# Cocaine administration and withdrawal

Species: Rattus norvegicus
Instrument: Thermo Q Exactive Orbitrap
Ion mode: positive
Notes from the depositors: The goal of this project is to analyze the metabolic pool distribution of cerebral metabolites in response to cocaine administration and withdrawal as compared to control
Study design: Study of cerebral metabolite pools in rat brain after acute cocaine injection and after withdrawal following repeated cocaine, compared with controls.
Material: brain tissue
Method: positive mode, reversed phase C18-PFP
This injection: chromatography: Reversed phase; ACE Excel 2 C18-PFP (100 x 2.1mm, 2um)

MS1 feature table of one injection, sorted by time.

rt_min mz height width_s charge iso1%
4.48 699.4 5.5e4 3 - -
4.48 530.3 4.5e4 2 - -
4.48 524.8 3.1e4 4 - -
4.48 520.4 3.1e4 2 1 49
4.48 932.2 2.7e4 2 - -
4.48 522.5 2.5e4 2 - -
4.49 208.2 1.0e5 3 - -
4.49 210.2 9.1e4 3 - -
4.49 528.9 6.9e4 2 1 38
4.49 268.2 6.1e4 3 - -
4.49 906.1 3.9e4 3 - -
4.49 512.4 3.5e4 3 - -
4.49 870.8 3.3e4 2 - -
4.49 880.9 2.3e4 4 - -
4.49 231.2 5.5e4 3 - -
4.49 535.8 4.0e4 2 - -
4.49 922.3 3.5e4 3 - -
4.49 992.6 3.4e4 3 - -
4.49 322.2 3.4e4 4 - -
4.49 527.1 2.9e4 2 - -
4.49 700.8 2.3e4 3 - -
4.49 384.1 2.3e4 5 - -
4.50 540.0 7.0e4 2 - -
4.50 536.7 3.4e4 3 - -
4.50 144.3 3.1e4 5 - -
4.50 531.4 3.0e4 2 1 46
4.50 714.0 2.9e4 2 1 66
4.50 552.4 2.8e4 3 - -
4.50 389.4 2.7e4 6 - -
4.50 955.9 2.3e4 2 - -
4.51 550.9 9.5e4 2 - -
4.51 95.2 8.8e4 6 - -
4.51 728.6 4.3e4 2 - -
4.51 542.5 3.2e4 2 - -
4.51 926.3 3.0e4 5 - -
4.51 546.6 2.9e4 3 - -
4.51 539.1 2.3e4 3 - -
4.51 544.9 2.7e4 4 - -
4.51 941.0 2.3e4 4 - -
4.52 562.3 6.0e4 3 - -
4.52 563.3 4.9e4 2 - -
4.52 557.7 3.3e4 3 1 40
4.52 553.4 2.8e4 3 1 57
4.52 332.0 2.5e4 3 - -
4.53 561.9 5.9e4 3 - -
4.53 330.9 5.0e4 3 - -
4.53 261.2 3.4e4 5 - -
4.53 239.1 3.2e4 10 - -
4.53 314.2 3.1e4 4 - -
4.53 550.2 2.5e4 2 - -
4.54 192.2 9.8e4 3 - -
4.54 573.2 8.6e4 2 - -
4.54 945.2 4.2e4 4 - -
4.54 564.3 4.1e4 2 - -
4.54 571.0 3.1e4 4 - -
4.54 912.0 3.1e4 3 - -
4.54 585.4 3.0e4 2 - -
4.54 556.0 2.8e4 2 - -
4.54 965.8 2.8e4 3 1 49
4.54 193.2 2.6e4 7 - -
4.54 560.0 2.4e4 3 - -
4.54 899.6 2.4e4 2 - -
4.54 584.0 8.3e4 2 - -
4.54 575.3 3.9e4 3 - -
4.54 579.8 3.2e4 3 - -
4.54 94.3 3.1e4 10 - -
4.54 772.7 2.4e4 3 - -
4.55 895.0 6.3e4 2 - -
4.55 890.1 4.1e4 3 - -
4.55 889.6 3.5e4 3 - -
4.55 914.0 3.4e4 2 - -
4.56 595.0 7.1e4 2 - -
4.56 596.0 4.5e4 3 - -
4.56 832.9 4.3e4 1 1 45
4.56 596.6 3.8e4 2 - -
4.56 408.4 3.0e4 2 - -
4.56 588.9 2.7e4 4 - -
4.57 606.1 8.0e4 2 1 33
4.57 973.5 2.6e4 4 - -
4.57 857.6 2.5e4 5 - -
4.57 582.4 2.5e4 2 - -
4.57 590.6 2.5e4 3 - -
4.57 593.2 4.3e4 3 - -
4.57 612.8 3.3e4 3 1 33
4.57 827.1 3.1e4 2 - -
4.57 607.9 2.6e4 3 - -
4.57 497.3 2.4e4 4 - -
4.58 617.1 6.5e4 2 - -
4.58 608.6 3.3e4 3 - -
4.58 316.3 3.3e4 3 - -
4.58 318.3 2.5e4 3 - -
4.58 339.3 2.4e4 3 - -
4.59 317.2 3.9e4 3 - -
4.59 624.0 3.0e4 3 1 40
4.59 489.1 2.6e4 2 - -
4.59 269.1 2.6e4 1 - -
4.59 628.5 2.5e4 2 - -
4.60 515.1 2.8e4 4 - -
4.60 517.2 2.3e4 3 - -
4.60 223.1 9.3e4 2 - -
4.60 650.3 4.3e4 1 1 60
4.60 957.4 2.8e4 2 - -
4.61 637.5 4.5e4 3 - -
4.62 200.8 7.1e4 4 - -
4.62 204.2 6.8e4 15 - -
4.62 532.6 4.8e4 2 - -
4.62 199.7 3.4e4 3 - -
4.62 524.3 3.0e4 2 1 35
4.62 673.6 2.4e4 3 - -
4.63 542.6 5.0e4 4 - -
4.63 895.8 2.3e4 3 - -
4.63 543.2 4.0e4 1 - -
4.63 551.5 3.3e4 3 - -
4.63 211.1 3.1e4 3 - -
4.63 208.7 2.9e4 2 - -
4.64 694.2 4.7e4 2 - -
4.64 546.8 3.6e4 3 - -
4.65 559.1 5.5e4 2 - -
4.65 94.8 4.8e4 8 - -
4.65 563.8 4.7e4 3 - -
4.65 555.2 3.2e4 4 - -
4.65 690.9 2.6e4 2 - -
4.65 561.1 2.6e4 3 - -
4.65 550.4 2.5e4 3 - -
4.66 568.1 6.9e4 3 - -
4.66 705.0 3.0e4 1 - -
4.66 582.6 2.4e4 1 - -
4.67 727.6 2.5e4 3 - -
4.67 585.5 6.6e4 3 - -
4.67 191.3 3.7e4 3 - -
4.67 574.8 3.5e4 3 - -
4.67 727.1 3.3e4 3 - -
4.67 583.7 2.9e4 3 - -
4.67 580.5 2.8e4 4 - -
4.67 578.4 2.6e4 3 - -
4.67 571.4 2.3e4 3 - -
4.68 577.0 4.7e4 3 - -
4.68 587.4 4.7e4 2 1 44
4.68 595.1 3.7e4 3 - -
4.68 242.3 3.2e4 5 - -
4.68 205.4 3.2e4 3 - -
4.68 568.9 2.8e4 4 - -
4.68 592.7 2.5e4 2 - -
4.69 255.4 8.2e4 4 - -
4.69 594.3 5.1e4 2 - -
4.69 595.9 5.1e4 3 - -
4.69 261.2 3.5e4 3 - -
4.69 611.9 8.0e4 2 - -
4.69 603.0 6.9e4 2 - -
4.69 597.7 3.7e4 4 - -
4.69 502.7 3.2e4 3 - -
4.69 599.6 2.6e4 4 - -
4.69 316.3 2.6e4 3 - -
4.69 616.9 2.4e4 2 - -
4.70 613.0 6.4e4 3 1 33
4.70 621.7 5.0e4 2 - -
4.70 605.0 4.6e4 3 - -
4.70 606.8 3.9e4 2 - -
4.71 180.4 8.8e4 3 - -
4.71 622.4 7.1e4 2 1 39
4.71 620.7 6.3e4 2 - -
4.71 630.6 5.0e4 3 - -
4.71 638.6 3.4e4 3 - -
4.71 535.3 3.1e4 2 - -
4.71 503.2 3.1e4 4 1 33
4.71 529.3 3.1e4 3 - -
4.71 810.4 3.0e4 2 - -
4.71 610.2 2.6e4 3 - -
4.71 520.7 2.4e4 4 - -
4.72 629.4 7.3e4 2 - -
4.72 195.1 7.2e4 8 - -
4.72 992.4 5.2e4 4 - -
4.72 647.4 4.4e4 2 - -
4.72 639.3 3.6e4 2 - -
4.72 615.4 3.5e4 2 - -
4.72 532.1 3.5e4 2 - -
4.72 628.2 3.2e4 2 - -
4.72 535.9 2.6e4 4 - -
4.72 522.8 2.5e4 2 - -
4.72 401.6 3.5e4 2 - -
4.72 645.5 3.3e4 1 1 35
4.72 531.7 2.9e4 5 - -
4.72 637.8 2.8e4 3 - -
4.72 981.4 2.8e4 2 - -
4.72 554.5 2.6e4 2 - -
4.72 633.3 2.6e4 2 - -
4.72 544.2 2.6e4 2 - -
4.72 538.0 2.4e4 4 - -
4.72 652.7 2.4e4 4 1 63
4.72 635.5 2.3e4 3 - -
4.73 982.5 5.7e4 5 - -
4.73 395.3 4.7e4 3 - -
4.73 379.2 4.0e4 3 - -
4.73 664.6 3.3e4 2 - -
4.73 166.4 3.1e4 4 - -
4.73 642.2 2.4e4 2 - -
4.74 999.8 3.1e4 6 - -
4.74 550.0 2.9e4 4 - -
4.74 553.4 2.3e4 3 - -
4.75 564.3 3.5e4 3 - -
